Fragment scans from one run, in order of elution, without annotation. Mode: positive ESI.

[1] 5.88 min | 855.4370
#Ion m/z | I(rel)
184.051 | 37
305.198 | 39
345.194 | 77
399.242 | 132
571.216 | 40
625.263 | 42
629.419 | 1000
630.420 | 397
631.423 | 88
855.440 | 97

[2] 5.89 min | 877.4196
#Ion m/z | I(rel)
329.019 | 30
533.251 | 25
575.188 | 212
576.198 | 64
577.186 | 25
629.234 | 101
630.241 | 55
649.444 | 19
877.420 | 1000

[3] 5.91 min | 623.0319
#Ion m/z | I(rel)
393.964 | 209
413.970 | 187
415.966 | 147
455.981 | 190
475.986 | 234
477.986 | 332
540.003 | 1000
541.006 | 133
558.016 | 321
623.033 | 941

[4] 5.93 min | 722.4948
#Ion m/z | I(rel)
439.196 | 180
495.264 | 899
496.263 | 230
549.484 | 407
551.327 | 1000
552.327 | 307
607.389 | 819
608.395 | 431
663.457 | 472
685.435 | 285

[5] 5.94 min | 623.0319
#Ion m/z | I(rel)
331.942 | 163
393.962 | 201
413.968 | 173
415.966 | 149
475.988 | 281
477.985 | 360
540.003 | 1000
541.005 | 119
558.014 | 355
623.032 | 934

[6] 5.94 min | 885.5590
#Ion m/z | I(rel)
533.251 | 515
534.252 | 175
591.260 | 160
592.265 | 343
593.275 | 1000
594.276 | 309
609.268 | 121
867.547 | 341
868.552 | 183
885.557 | 541

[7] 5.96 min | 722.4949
#Ion m/z | I(rel)
184.049 | 341
495.263 | 767
549.484 | 428
551.324 | 1000
552.334 | 305
607.388 | 706
608.393 | 256
663.454 | 433
664.463 | 209
685.436 | 399

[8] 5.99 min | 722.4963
#Ion m/z | I(rel)
495.264 | 979
496.269 | 263
549.486 | 375
551.328 | 1000
552.331 | 413
607.392 | 860
608.392 | 394
663.453 | 423
664.457 | 233
685.438 | 293

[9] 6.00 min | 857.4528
#Ion m/z | I(rel)
325.203 | 74
347.211 | 83
399.245 | 225
400.245 | 74
629.417 | 689
630.424 | 239
631.431 | 1000
632.435 | 540
855.431 | 82
857.454 | 116

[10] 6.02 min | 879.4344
#Ion m/z | I(rel)
270.973 | 47
575.184 | 121
576.197 | 37
577.199 | 248
578.210 | 37
629.236 | 171
630.243 | 61
632.278 | 34
877.419 | 580
879.435 | 1000

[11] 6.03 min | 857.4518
#Ion m/z | I(rel)
307.213 | 54
347.210 | 58
399.243 | 197
400.246 | 69
625.265 | 72
629.419 | 406
630.423 | 183
631.435 | 1000
632.438 | 423
633.443 | 72

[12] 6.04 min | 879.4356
#Ion m/z | I(rel)
217.085 | 30
347.181 | 32
575.184 | 68
576.186 | 63
577.205 | 139
629.239 | 116
630.248 | 36
631.235 | 55
877.414 | 234
879.435 | 1000

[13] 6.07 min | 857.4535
#Ion m/z | I(rel)
184.048 | 74
347.205 | 53
399.243 | 181
573.235 | 64
629.418 | 273
630.420 | 145
631.433 | 1000
632.435 | 409
633.437 | 68
857.459 | 119

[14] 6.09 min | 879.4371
#Ion m/z | I(rel)
575.184 | 91
577.203 | 223
578.207 | 99
629.234 | 162
657.442 | 49
877.418 | 222
879.435 | 1000

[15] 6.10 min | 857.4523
#Ion m/z | I(rel)
329.197 | 45
347.203 | 86
399.242 | 240
625.269 | 42
629.419 | 193
630.425 | 75
631.434 | 1000
632.438 | 420
633.436 | 95
857.453 | 129

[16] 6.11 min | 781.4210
#Ion m/z | I(rel)
86.061 | 65
184.049 | 1000
185.053 | 83
325.224 | 82
495.267 | 69
551.246 | 68
551.324 | 67
555.402 | 681
556.402 | 252
781.414 | 111

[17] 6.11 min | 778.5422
#Ion m/z | I(rel)
184.050 | 1000
185.052 | 67
285.228 | 42
325.222 | 37
345.192 | 39
551.248 | 25
555.399 | 470
556.407 | 128
593.457 | 29
778.550 | 49

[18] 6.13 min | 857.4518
#Ion m/z | I(rel)
184.052 | 116
325.203 | 55
399.243 | 143
400.247 | 60
573.228 | 66
629.422 | 154
631.435 | 1000
632.440 | 376
633.437 | 81
857.455 | 131

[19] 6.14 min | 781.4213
#Ion m/z | I(rel)
122.066 | 82
184.050 | 1000
185.056 | 52
325.226 | 112
345.190 | 92
555.399 | 920
556.408 | 313
557.401 | 96
607.384 | 53
781.421 | 168

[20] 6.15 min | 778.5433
#Ion m/z | I(rel)
184.049 | 1000
185.051 | 59
285.229 | 51
305.199 | 34
325.224 | 71
345.198 | 52
551.248 | 42
555.400 | 562
556.404 | 145
778.548 | 53

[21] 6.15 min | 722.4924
#Ion m/z | I(rel)
184.050 | 147
495.263 | 837
496.266 | 220
549.489 | 181
551.328 | 1000
552.333 | 178
607.391 | 569
608.394 | 349
663.457 | 482
664.456 | 227

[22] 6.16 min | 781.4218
#Ion m/z | I(rel)
122.063 | 85
184.050 | 675
325.223 | 86
345.193 | 68
551.252 | 36
555.401 | 1000
556.403 | 232
557.412 | 36
607.390 | 34
781.416 | 93

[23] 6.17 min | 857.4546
#Ion m/z | I(rel)
184.051 | 121
347.207 | 54
399.242 | 66
629.420 | 132
630.424 | 82
631.433 | 1000
632.438 | 389
633.443 | 113
855.452 | 59
857.453 | 121

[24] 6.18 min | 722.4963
#Ion m/z | I(rel)
184.048 | 106
439.198 | 204
495.261 | 1000
496.263 | 277
549.484 | 255
551.327 | 998
552.330 | 489
607.389 | 806
608.396 | 323
663.451 | 392

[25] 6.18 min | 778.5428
#Ion m/z | I(rel)
184.050 | 1000
185.051 | 50
325.220 | 47
345.199 | 43
551.251 | 35
551.330 | 33
555.398 | 531
556.400 | 132
593.450 | 29
778.536 | 32

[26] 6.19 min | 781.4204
#Ion m/z | I(rel)
122.065 | 65
184.050 | 1000
185.053 | 95
248.988 | 78
325.221 | 85
345.193 | 78
555.400 | 753
556.404 | 271
607.393 | 49
781.426 | 90

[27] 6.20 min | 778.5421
#Ion m/z | I(rel)
86.057 | 32
146.954 | 28
184.050 | 1000
185.055 | 56
271.151 | 23
325.225 | 27
551.250 | 23
555.402 | 414
556.406 | 137
778.545 | 39

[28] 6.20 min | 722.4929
#Ion m/z | I(rel)
439.199 | 178
495.261 | 975
496.261 | 209
549.483 | 182
550.491 | 170
551.327 | 1000
552.330 | 365
607.393 | 560
608.391 | 221
663.456 | 283

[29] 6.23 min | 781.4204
#Ion m/z | I(rel)
122.064 | 70
184.050 | 933
325.227 | 78
345.194 | 126
551.241 | 83
555.399 | 1000
556.402 | 404
557.404 | 105
779.535 | 41
781.426 | 163

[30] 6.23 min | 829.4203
#Ion m/z | I(rel)
146.952 | 75
184.049 | 505
575.192 | 89
576.180 | 96
581.229 | 108
607.427 | 162
643.476 | 171
767.466 | 77
827.552 | 93
829.420 | 1000

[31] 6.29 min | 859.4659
#Ion m/z | I(rel)
184.051 | 151
399.246 | 169
625.279 | 108
631.435 | 692
632.441 | 222
633.451 | 1000
634.449 | 328
635.461 | 145
857.456 | 129
859.467 | 146

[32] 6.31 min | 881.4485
#Ion m/z | I(rel)
531.233 | 102
548.240 | 76
549.249 | 215
559.230 | 59
591.261 | 319
607.254 | 263
608.264 | 344
609.273 | 1000
610.272 | 58
881.446 | 225

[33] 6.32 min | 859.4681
#Ion m/z | I(rel)
184.050 | 107
325.197 | 96
399.245 | 186
400.246 | 86
631.433 | 537
632.444 | 118
633.447 | 1000
634.456 | 561
635.460 | 111
859.476 | 102

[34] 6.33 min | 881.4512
#Ion m/z | I(rel)
548.241 | 64
549.247 | 216
579.204 | 71
591.259 | 343
607.253 | 158
608.261 | 271
609.270 | 1000
657.444 | 72
879.423 | 94
881.452 | 333

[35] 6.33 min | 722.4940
#Ion m/z | I(rel)
495.261 | 1000
496.264 | 519
549.489 | 487
551.330 | 882
552.331 | 304
553.332 | 217
607.391 | 810
608.397 | 425
663.455 | 241
685.438 | 342

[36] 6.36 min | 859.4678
#Ion m/z | I(rel)
325.206 | 71
347.209 | 51
349.220 | 47
399.242 | 150
575.241 | 46
631.432 | 234
632.438 | 136
633.448 | 1000
634.453 | 525
635.462 | 110

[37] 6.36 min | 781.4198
#Ion m/z | I(rel)
122.065 | 122
184.050 | 1000
185.053 | 165
325.223 | 47
551.243 | 57
555.400 | 365
556.406 | 177
557.414 | 429
558.422 | 114
781.420 | 113

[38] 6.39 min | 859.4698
#Ion m/z | I(rel)
184.048 | 127
399.239 | 208
400.240 | 71
625.277 | 57
626.262 | 49
631.433 | 150
632.441 | 56
633.448 | 1000
634.454 | 352
635.452 | 98

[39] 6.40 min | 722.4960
#Ion m/z | I(rel)
439.198 | 111
495.263 | 1000
496.265 | 233
549.484 | 247
551.326 | 759
552.329 | 311
607.389 | 798
608.393 | 340
663.455 | 284
664.459 | 258

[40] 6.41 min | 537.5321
#Ion m/z | I(rel)
254.228 | 22
281.282 | 203
282.265 | 1000
283.268 | 163
284.268 | 20
299.293 | 106
307.097 | 68
363.164 | 55
364.172 | 28
537.538 | 23

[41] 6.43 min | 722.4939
#Ion m/z | I(rel)
495.263 | 692
496.266 | 244
549.485 | 175
550.488 | 115
551.326 | 1000
552.331 | 266
607.393 | 676
608.392 | 253
663.454 | 304
664.456 | 192

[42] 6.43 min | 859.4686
#Ion m/z | I(rel)
184.049 | 200
326.210 | 58
399.242 | 175
630.419 | 65
631.433 | 267
632.439 | 114
633.450 | 1000
634.450 | 464
635.462 | 96
859.470 | 140

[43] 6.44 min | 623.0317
#Ion m/z | I(rel)
331.941 | 117
393.964 | 220
413.968 | 111
415.965 | 122
455.980 | 195
475.988 | 208
477.982 | 349
540.003 | 945
558.017 | 294
623.031 | 1000

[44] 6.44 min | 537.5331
#Ion m/z | I(rel)
124.057 | 25
181.056 | 17
251.032 | 25
281.281 | 119
282.265 | 1000
283.268 | 176
299.293 | 218
307.093 | 38
363.163 | 60
365.165 | 17

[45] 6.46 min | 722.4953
#Ion m/z | I(rel)
439.197 | 134
495.264 | 1000
496.265 | 358
549.487 | 273
551.327 | 958
552.328 | 330
607.390 | 663
608.395 | 259
663.453 | 276
664.453 | 199

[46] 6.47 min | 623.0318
#Ion m/z | I(rel)
331.943 | 156
393.962 | 191
413.969 | 122
415.966 | 140
455.981 | 192
475.989 | 222
477.985 | 378
540.004 | 1000
558.014 | 353
623.032 | 855

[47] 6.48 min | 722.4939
#Ion m/z | I(rel)
439.200 | 154
495.261 | 979
496.263 | 247
549.489 | 173
551.326 | 1000
552.328 | 306
607.392 | 712
608.398 | 371
663.454 | 492
664.459 | 227

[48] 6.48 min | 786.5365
#Ion m/z | I(rel)
122.065 | 294
124.056 | 1000
495.260 | 323
551.328 | 561
552.331 | 214
557.417 | 709
558.418 | 389
607.393 | 327
608.398 | 203
663.455 | 393

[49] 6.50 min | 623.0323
#Ion m/z | I(rel)
331.941 | 104
393.962 | 210
413.969 | 125
415.965 | 146
455.983 | 158
475.987 | 159
477.984 | 360
540.004 | 1000
558.012 | 231
623.031 | 903

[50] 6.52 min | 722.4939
#Ion m/z | I(rel)
439.199 | 121
495.262 | 867
496.267 | 192
551.328 | 1000
552.331 | 193
607.391 | 665
608.398 | 286
663.455 | 281
664.461 | 155
685.440 | 149

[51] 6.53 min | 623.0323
#Ion m/z | I(rel)
393.961 | 176
413.967 | 146
415.966 | 136
455.983 | 187
475.989 | 223
477.986 | 361
540.002 | 951
541.007 | 108
558.017 | 288
623.033 | 1000

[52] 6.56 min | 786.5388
#Ion m/z | I(rel)
122.064 | 692
124.056 | 1000
495.261 | 615
551.323 | 960
552.332 | 370
557.417 | 547
607.390 | 806
608.395 | 439
663.454 | 440
664.460 | 239

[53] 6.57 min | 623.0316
#Ion m/z | I(rel)
331.943 | 110
393.960 | 149
413.970 | 133
415.965 | 127
455.980 | 139
475.987 | 235
477.985 | 260
540.004 | 803
558.015 | 218
623.032 | 1000

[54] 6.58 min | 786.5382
#Ion m/z | I(rel)
122.065 | 644
124.055 | 1000
495.261 | 584
496.265 | 226
551.326 | 868
552.332 | 228
557.415 | 216
607.391 | 687
608.394 | 273
663.456 | 419

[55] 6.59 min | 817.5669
#Ion m/z | I(rel)
153.111 | 59
285.224 | 71
374.982 | 71
465.228 | 69
466.226 | 75
537.246 | 72
538.256 | 559
539.263 | 879
540.263 | 283
817.568 | 1000

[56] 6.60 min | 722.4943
#Ion m/z | I(rel)
439.198 | 179
495.262 | 974
496.266 | 279
551.327 | 1000
552.330 | 393
607.391 | 940
608.396 | 368
663.455 | 503
664.459 | 234
685.438 | 193

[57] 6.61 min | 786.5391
#Ion m/z | I(rel)
122.065 | 368
124.056 | 1000
495.262 | 598
496.265 | 174
551.326 | 689
552.329 | 232
607.392 | 672
608.395 | 289
663.456 | 491
664.459 | 244

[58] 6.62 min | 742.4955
#Ion m/z | I(rel)
80.011 | 271
194.981 | 322
439.196 | 180
495.263 | 850
496.265 | 317
551.327 | 1000
552.334 | 288
607.390 | 615
608.394 | 325
663.456 | 378

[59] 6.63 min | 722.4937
#Ion m/z | I(rel)
439.198 | 184
495.262 | 917
496.266 | 300
551.326 | 1000
552.330 | 365
607.391 | 826
608.394 | 347
663.456 | 409
664.459 | 215
685.437 | 189

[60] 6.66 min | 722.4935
#Ion m/z | I(rel)
439.197 | 188
495.262 | 1000
496.266 | 274
551.326 | 849
552.329 | 402
607.392 | 724
608.394 | 325
663.454 | 334
664.461 | 165
685.437 | 180

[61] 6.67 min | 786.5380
#Ion m/z | I(rel)
122.064 | 945
124.055 | 1000
495.261 | 770
496.264 | 284
551.327 | 863
552.333 | 444
557.418 | 284
607.388 | 817
608.394 | 296
663.453 | 396

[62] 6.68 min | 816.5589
#Ion m/z | I(rel)
285.226 | 146
465.220 | 233
466.232 | 259
467.233 | 95
478.261 | 92
495.264 | 99
537.246 | 367
538.255 | 1000
539.255 | 433
816.559 | 990

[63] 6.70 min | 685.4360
#Ion m/z | I(rel)
123.048 | 42
685.437 | 1000

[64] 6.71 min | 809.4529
#Ion m/z | I(rel)
184.048 | 341
345.187 | 58
353.255 | 62
581.414 | 42
583.431 | 1000
584.437 | 332
585.443 | 112
806.427 | 56
807.427 | 142
809.452 | 194

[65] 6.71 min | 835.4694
#Ion m/z | I(rel)
184.049 | 50
285.226 | 92
399.242 | 120
609.450 | 1000
610.451 | 187
611.458 | 82
831.437 | 55
832.440 | 123
833.440 | 95
835.472 | 112

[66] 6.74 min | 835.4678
#Ion m/z | I(rel)
325.216 | 67
399.241 | 83
609.449 | 1000
610.454 | 440
611.451 | 131
625.272 | 60
651.462 | 53
832.439 | 152
833.445 | 80
835.474 | 136

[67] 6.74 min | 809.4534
#Ion m/z | I(rel)
184.049 | 309
345.196 | 61
353.259 | 89
555.240 | 54
583.430 | 1000
584.435 | 466
585.442 | 236
586.458 | 73
807.433 | 268
809.452 | 212

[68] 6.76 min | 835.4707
#Ion m/z | I(rel)
285.222 | 102
325.216 | 106
399.245 | 111
400.244 | 76
609.449 | 1000
610.452 | 350
611.456 | 79
832.443 | 138
833.453 | 119
835.458 | 104

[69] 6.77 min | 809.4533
#Ion m/z | I(rel)
184.051 | 291
353.253 | 78
579.219 | 60
583.432 | 1000
584.436 | 509
585.443 | 282
586.444 | 62
806.421 | 58
807.434 | 479
809.450 | 281

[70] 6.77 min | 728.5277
#Ion m/z | I(rel)
124.969 | 26
184.050 | 1000
185.058 | 42
496.267 | 37
554.334 | 55
609.383 | 24
685.440 | 410
686.441 | 225
687.448 | 79
728.531 | 33

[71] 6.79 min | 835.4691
#Ion m/z | I(rel)
173.054 | 85
325.209 | 82
399.238 | 77
400.246 | 95
609.449 | 1000
610.453 | 361
611.449 | 78
832.435 | 125
833.449 | 118
835.464 | 176

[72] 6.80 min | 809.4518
#Ion m/z | I(rel)
184.049 | 358
185.051 | 103
309.228 | 63
555.225 | 64
583.433 | 1000
584.434 | 392
585.445 | 312
586.450 | 88
807.434 | 492
809.455 | 329

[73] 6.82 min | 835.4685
#Ion m/z | I(rel)
325.213 | 107
341.041 | 81
399.241 | 106
400.246 | 67
551.243 | 81
609.449 | 1000
610.451 | 447
611.457 | 71
832.444 | 97
833.452 | 276

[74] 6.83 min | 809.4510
#Ion m/z | I(rel)
184.051 | 272
345.187 | 80
555.218 | 81
579.229 | 127
583.434 | 1000
584.436 | 238
585.444 | 520
586.451 | 219
807.435 | 849
809.449 | 338

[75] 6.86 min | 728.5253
#Ion m/z | I(rel)
123.012 | 37
184.050 | 1000
185.053 | 80
496.259 | 44
553.329 | 55
610.395 | 49
685.437 | 787
686.439 | 377
687.450 | 61
728.522 | 68

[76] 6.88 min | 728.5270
#Ion m/z | I(rel)
124.969 | 45
138.005 | 46
184.050 | 1000
185.052 | 104
553.341 | 72
609.390 | 70
666.464 | 44
685.438 | 703
686.441 | 311
687.439 | 115

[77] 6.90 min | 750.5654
#Ion m/z | I(rel)
88.076 | 104
184.050 | 1000
189.068 | 104
311.246 | 57
313.259 | 39
607.391 | 77
663.469 | 36

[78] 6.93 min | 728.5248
#Ion m/z | I(rel)
124.968 | 70
184.050 | 1000
185.052 | 87
496.261 | 60
497.274 | 59
552.331 | 35
553.325 | 71
685.435 | 850
686.440 | 543
687.453 | 88

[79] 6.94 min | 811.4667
#Ion m/z | I(rel)
351.242 | 123
353.262 | 72
577.277 | 81
583.429 | 464
584.434 | 267
585.447 | 1000
586.449 | 227
587.451 | 119
808.430 | 222
809.440 | 298

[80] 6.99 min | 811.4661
#Ion m/z | I(rel)
95.049 | 49
349.225 | 90
583.430 | 338
584.432 | 208
585.449 | 1000
586.448 | 254
587.451 | 125
808.436 | 185
809.442 | 265
811.457 | 120

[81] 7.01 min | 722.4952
#Ion m/z | I(rel)
439.195 | 155
495.260 | 833
496.265 | 277
551.326 | 1000
552.330 | 371
607.391 | 731
608.393 | 376
663.458 | 465
664.458 | 135
685.434 | 167

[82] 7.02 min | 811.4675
#Ion m/z | I(rel)
285.225 | 75
349.225 | 69
353.256 | 73
583.436 | 445
584.432 | 227
585.448 | 1000
586.456 | 335
807.418 | 94
808.438 | 322
809.449 | 250

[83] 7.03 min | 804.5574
#Ion m/z | I(rel)
86.060 | 52
124.973 | 26
138.064 | 26
184.050 | 1000
185.052 | 60
551.319 | 26
555.214 | 35
579.212 | 24
583.429 | 63
804.557 | 79

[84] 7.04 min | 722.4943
#Ion m/z | I(rel)
439.199 | 209
495.261 | 914
496.266 | 329
551.327 | 1000
552.331 | 332
607.392 | 746
608.395 | 337
663.455 | 362
664.461 | 133
685.437 | 131

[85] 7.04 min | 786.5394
#Ion m/z | I(rel)
122.065 | 777
124.056 | 959
495.263 | 640
551.327 | 505
559.432 | 1000
560.436 | 531
607.388 | 542
663.455 | 427
783.437 | 379
784.435 | 538

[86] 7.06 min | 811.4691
#Ion m/z | I(rel)
351.243 | 108
353.256 | 61
583.432 | 255
584.436 | 156
585.448 | 1000
586.451 | 216
587.445 | 102
808.423 | 150
809.451 | 287
811.462 | 102

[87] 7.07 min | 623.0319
#Ion m/z | I(rel)
393.962 | 237
413.969 | 160
415.966 | 134
455.981 | 199
475.989 | 254
477.985 | 336
540.003 | 822
541.005 | 135
558.014 | 279
623.032 | 1000

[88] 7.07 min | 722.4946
#Ion m/z | I(rel)
439.196 | 192
495.261 | 934
496.267 | 207
551.326 | 1000
552.328 | 256
607.391 | 689
608.395 | 322
663.456 | 326
664.459 | 170
685.435 | 205

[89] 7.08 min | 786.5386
#Ion m/z | I(rel)
122.066 | 875
124.056 | 771
495.260 | 629
551.327 | 615
555.216 | 358
559.431 | 1000
560.432 | 342
607.388 | 530
783.442 | 531
784.437 | 321

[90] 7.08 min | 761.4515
#Ion m/z | I(rel)
102.095 | 121
184.046 | 81
325.224 | 110
535.434 | 1000
536.435 | 348
537.442 | 85
551.245 | 77
551.330 | 91
663.451 | 71
761.456 | 94

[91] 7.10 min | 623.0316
#Ion m/z | I(rel)
393.962 | 268
413.969 | 143
415.965 | 143
455.981 | 189
475.987 | 160
477.987 | 256
540.003 | 1000
541.007 | 120
558.014 | 306
623.031 | 988

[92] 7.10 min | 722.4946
#Ion m/z | I(rel)
439.196 | 210
495.263 | 976
496.264 | 248
551.326 | 1000
552.329 | 329
607.391 | 821
608.393 | 343
663.455 | 429
664.460 | 300
685.438 | 210

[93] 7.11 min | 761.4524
#Ion m/z | I(rel)
184.048 | 85
325.223 | 183
326.230 | 84
535.430 | 1000
536.435 | 359
537.433 | 77
551.239 | 56
552.246 | 71
607.394 | 75
761.453 | 70

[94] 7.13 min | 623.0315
#Ion m/z | I(rel)
393.962 | 199
413.969 | 139
415.966 | 154
455.982 | 195
475.987 | 229
477.985 | 356
540.004 | 912
541.006 | 159
558.014 | 346
623.031 | 1000

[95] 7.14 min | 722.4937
#Ion m/z | I(rel)
439.195 | 186
495.261 | 924
496.265 | 350
551.325 | 1000
552.331 | 319
607.392 | 651
608.393 | 397
663.453 | 365
664.459 | 200
685.439 | 100

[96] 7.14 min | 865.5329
#Ion m/z | I(rel)
207.107 | 37
533.254 | 419
534.256 | 132
565.274 | 45
592.270 | 443
593.274 | 1000
594.276 | 359
595.286 | 73
636.477 | 44
865.530 | 812

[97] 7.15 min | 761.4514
#Ion m/z | I(rel)
184.052 | 49
285.226 | 60
325.222 | 127
326.223 | 66
535.428 | 1000
536.435 | 352
537.442 | 74
551.243 | 103
758.617 | 52
761.453 | 72

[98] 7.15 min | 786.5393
#Ion m/z | I(rel)
122.065 | 725
124.055 | 935
495.260 | 450
551.327 | 745
552.332 | 348
559.432 | 733
607.390 | 586
663.457 | 329
783.434 | 1000
784.435 | 497

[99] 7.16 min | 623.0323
#Ion m/z | I(rel)
351.949 | 108
393.962 | 238
413.967 | 193
415.966 | 150
455.980 | 188
475.987 | 202
477.985 | 370
540.003 | 826
558.015 | 306
623.031 | 1000

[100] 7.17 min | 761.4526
#Ion m/z | I(rel)
325.223 | 182
326.227 | 43
535.430 | 1000
536.436 | 323
537.440 | 45
551.244 | 109
551.328 | 51
552.254 | 51
607.393 | 47
761.456 | 105

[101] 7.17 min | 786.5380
#Ion m/z | I(rel)
122.065 | 436
124.055 | 1000
495.262 | 499
551.327 | 521
555.218 | 431
559.434 | 303
607.393 | 518
663.461 | 327
783.436 | 944
784.437 | 616

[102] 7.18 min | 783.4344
#Ion m/z | I(rel)
122.065 | 234
124.056 | 385
184.048 | 186
495.262 | 173
551.325 | 214
555.221 | 315
559.434 | 246
607.396 | 189
663.452 | 171
783.432 | 1000

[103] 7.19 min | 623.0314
#Ion m/z | I(rel)
393.961 | 218
413.971 | 146
415.964 | 167
455.980 | 167
475.986 | 248
477.986 | 390
540.003 | 948
541.002 | 113
558.013 | 276
623.031 | 1000

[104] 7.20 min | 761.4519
#Ion m/z | I(rel)
102.093 | 62
184.050 | 42
285.225 | 54
325.225 | 131
535.432 | 1000
536.435 | 409
537.431 | 51
551.248 | 88
551.326 | 74
761.455 | 85

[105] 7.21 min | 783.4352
#Ion m/z | I(rel)
122.065 | 362
124.056 | 281
184.051 | 145
495.263 | 231
551.328 | 287
555.218 | 422
559.429 | 190
607.394 | 238
663.453 | 175
783.436 | 1000

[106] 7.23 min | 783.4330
#Ion m/z | I(rel)
122.066 | 252
124.056 | 243
184.049 | 202
495.267 | 135
551.326 | 197
555.222 | 275
559.427 | 113
607.392 | 239
663.457 | 135
783.434 | 1000

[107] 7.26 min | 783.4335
#Ion m/z | I(rel)
122.064 | 454
124.056 | 390
184.049 | 187
495.262 | 226
551.325 | 280
555.222 | 350
559.433 | 239
607.392 | 234
663.457 | 255
783.433 | 1000

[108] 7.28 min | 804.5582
#Ion m/z | I(rel)
123.010 | 48
139.044 | 35
184.050 | 1000
185.050 | 105
186.062 | 34
555.227 | 43
583.442 | 48

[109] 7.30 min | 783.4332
#Ion m/z | I(rel)
122.064 | 349
124.057 | 298
495.261 | 173
551.326 | 226
555.220 | 301
556.224 | 111
559.428 | 122
607.393 | 193
663.457 | 112
783.434 | 1000

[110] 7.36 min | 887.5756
#Ion m/z | I(rel)
459.207 | 18
459.239 | 17
592.274 | 18
593.274 | 71
594.276 | 31
609.269 | 26
661.481 | 19
827.561 | 54
828.563 | 39
887.574 | 1000

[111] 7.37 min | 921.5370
#Ion m/z | I(rel)
625.221 | 1000
626.226 | 406
627.220 | 392
628.233 | 108
643.233 | 407
644.229 | 157
645.236 | 157
903.524 | 144
904.531 | 66
921.531 | 93

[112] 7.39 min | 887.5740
#Ion m/z | I(rel)
533.245 | 32
575.262 | 53
593.249 | 21
607.250 | 22
608.263 | 25
609.280 | 21
622.027 | 30
661.477 | 31
827.545 | 54
887.572 | 1000

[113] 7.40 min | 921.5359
#Ion m/z | I(rel)
593.193 | 91
625.221 | 1000
626.221 | 293
627.220 | 389
628.224 | 107
642.226 | 77
643.234 | 320
644.233 | 182
645.234 | 124
905.524 | 68

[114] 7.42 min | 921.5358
#Ion m/z | I(rel)
593.197 | 114
625.221 | 1000
626.225 | 467
627.219 | 337
628.224 | 138
642.224 | 65
643.230 | 385
644.234 | 190
645.229 | 94
903.520 | 88

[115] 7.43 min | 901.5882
#Ion m/z | I(rel)
531.240 | 202
563.264 | 269
564.268 | 181
591.258 | 1000
592.263 | 472
622.281 | 173
623.286 | 553
624.288 | 191
870.568 | 208
901.590 | 433

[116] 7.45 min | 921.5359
#Ion m/z | I(rel)
593.191 | 99
625.220 | 1000
626.224 | 349
627.217 | 284
628.219 | 93
642.225 | 117
643.233 | 326
644.233 | 142
645.233 | 96
646.237 | 81

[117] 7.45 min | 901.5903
#Ion m/z | I(rel)
531.236 | 186
563.262 | 251
591.260 | 1000
592.261 | 392
622.283 | 143
623.286 | 477
624.293 | 180
869.562 | 98
870.568 | 156
901.591 | 225

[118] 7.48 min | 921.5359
#Ion m/z | I(rel)
593.197 | 81
625.221 | 1000
626.225 | 338
627.219 | 336
628.223 | 86
642.225 | 77
643.233 | 334
644.233 | 120
645.227 | 112
903.525 | 63

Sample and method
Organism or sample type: Pseudo-nitzschia multistriata
Acquired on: impact HD
Preparation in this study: Cells dried and extracted with methanol; supernatants extracted by C18 solid phase extraction and eluted with methanol. UPLC Kinetex C18 column, Bruker Maxis Impact Q-TOF, ESI positive mode.
This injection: material: cells (endometabolome)
Data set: Pseudo-nitzschia multistriata
Accession: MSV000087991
